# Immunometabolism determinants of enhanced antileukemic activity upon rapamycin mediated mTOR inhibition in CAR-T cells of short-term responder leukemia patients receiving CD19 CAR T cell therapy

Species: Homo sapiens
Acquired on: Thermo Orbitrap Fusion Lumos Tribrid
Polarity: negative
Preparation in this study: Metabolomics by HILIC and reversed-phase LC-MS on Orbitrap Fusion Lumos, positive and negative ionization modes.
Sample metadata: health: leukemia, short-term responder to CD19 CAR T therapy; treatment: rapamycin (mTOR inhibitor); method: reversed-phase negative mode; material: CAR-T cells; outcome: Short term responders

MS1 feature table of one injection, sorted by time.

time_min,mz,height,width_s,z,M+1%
16.97,324.8824,4.7e5,8,-,-
16.97,458.8621,4.1e5,10,-,-
16.97,337.8620,1.2e5,8,-,-
16.97,356.9240,1.1e5,4,-,-
16.98,493.0306,1.1e5,2,-,-
16.99,146.9612,5.6e5,14,-,-
16.99,372.9014,2.7e5,9,-,-
16.99,526.8490,2.0e5,10,-,-
16.99,520.8321,1.7e5,7,-,-
16.99,460.8574,1.7e5,10,-,-
16.99,178.9490,1.6e5,12,-,-
16.99,452.8450,1.5e5,6,-,-
16.99,347.1712,1.2e5,25,-,-
16.99,588.8197,1.1e5,3,-,-
16.99,230.9883,1.1e5,6,-,-
16.99,243.1602,1.0e5,19,-,-
17.00,129.9363,6.2e5,17,-,-
17.00,440.8891,1.6e5,8,-,-
17.00,766.5387,1.3e5,14,-,-
17.00,362.9891,1.2e5,22,-,-
17.00,573.0195,1.2e5,5,-,-
17.00,331.1400,1.2e5,22,-,-
17.01,351.8675,1.0e5,3,-,-
17.01,233.0043,8.6e4,5,-,-
17.01,518.9897,8.3e4,14,-,-
17.02,310.9312,3.6e5,20,-,-
17.02,175.9595,2.4e5,11,-,-
17.02,145.9417,2.1e5,23,-,-
17.02,160.9355,1.6e5,25,-,-
17.02,275.1498,1.2e5,21,-,-
17.02,419.1927,1.2e5,22,-,-
17.02,257.9189,1.2e5,11,-,-
17.02,422.9903,1.0e5,3,-,-
17.02,375.2025,9.9e4,5,-,-
17.03,854.5906,3.6e5,28,-,-
17.03,362.8753,3.4e5,25,-,-
17.03,378.9183,2.4e5,23,-,-
17.03,856.6050,2.1e5,26,1,62
17.03,452.4113,1.9e5,11,-,-
17.03,177.9031,1.6e5,29,-,-
17.03,319.8896,1.5e5,8,-,-
17.03,223.0199,1.1e5,6,-,-
17.03,832.5992,1.1e5,15,-,-
17.03,433.2083,8.7e4,7,-,-
17.04,189.9316,4.1e5,23,-,-
17.04,790.5403,1.1e5,12,-,-
17.04,407.1921,1.0e5,24,-,-
17.04,516.9934,1.0e5,5,-,-
17.04,113.0608,9.0e4,11,-,-
17.04,232.9844,8.2e4,3,-,-
17.05,164.9273,1.9e5,41,-,-
17.05,751.5430,1.0e5,8,-,-
17.06,288.9917,1.0e5,10,-,-
17.06,828.5746,5.2e5,23,1,38
17.06,776.5449,4.6e5,22,1,48
17.06,802.5600,4.3e5,24,-,-
17.06,850.5597,3.6e5,29,1,55
17.06,852.5734,2.2e5,24,-,-
17.06,855.5944,1.8e5,23,-,-
17.06,749.5796,1.3e5,19,-,-
17.06,447.2239,1.3e5,22,-,-
17.06,199.0976,1.1e5,25,-,-
17.06,555.0287,1.0e5,7,-,-
17.06,213.0768,9.5e4,9,-,-
17.06,461.2396,9.3e4,14,-,-
17.06,215.1288,8.2e4,5,-,-
17.06,744.5543,8.2e4,5,-,-
17.07,804.5753,6.5e5,29,1,50
17.07,800.5447,1.3e5,15,-,-
17.07,446.9062,1.3e5,18,-,-
17.07,217.1081,1.1e5,26,-,-
17.07,609.0388,9.6e4,2,-,-
17.07,208.9843,9.1e4,3,-,-
17.07,583.0023,9.0e4,5,-,-
17.07,477.0374,8.9e4,25,-,-
17.07,402.9844,8.4e4,5,-,-
17.08,431.2289,1.1e5,16,-,-
17.08,243.0874,1.0e5,30,-,-
17.08,461.0434,9.2e4,5,-,-
17.08,615.0093,9.0e4,5,-,-
17.08,560.9994,8.3e4,14,-,-
17.09,299.9192,2.2e5,28,-,-
17.09,803.5636,2.2e5,23,-,-
17.09,493.0307,1.2e5,19,-,-
17.09,255.0874,1.1e5,23,-,-
17.09,514.9964,9.6e4,6,-,-
17.10,313.1652,1.2e5,27,-,-
17.10,581.0063,1.0e5,21,-,-
17.11,232.9320,1.3e5,31,-,-
17.11,619.0211,1.1e5,17,-,-
17.11,379.1560,1.0e5,14,-,-
17.11,647.0149,8.7e4,6,-,-
17.11,375.2023,7.6e4,15,-,-
17.12,747.5659,2.7e5,22,1,49
17.12,316.9481,1.8e5,24,-,-
17.12,171.0663,1.4e5,50,-,-
17.12,231.0874,1.3e5,41,-,-
17.12,242.1762,1.1e5,23,-,-
17.12,241.0720,8.6e4,33,-,-
17.12,230.9882,8.2e4,4,-,-
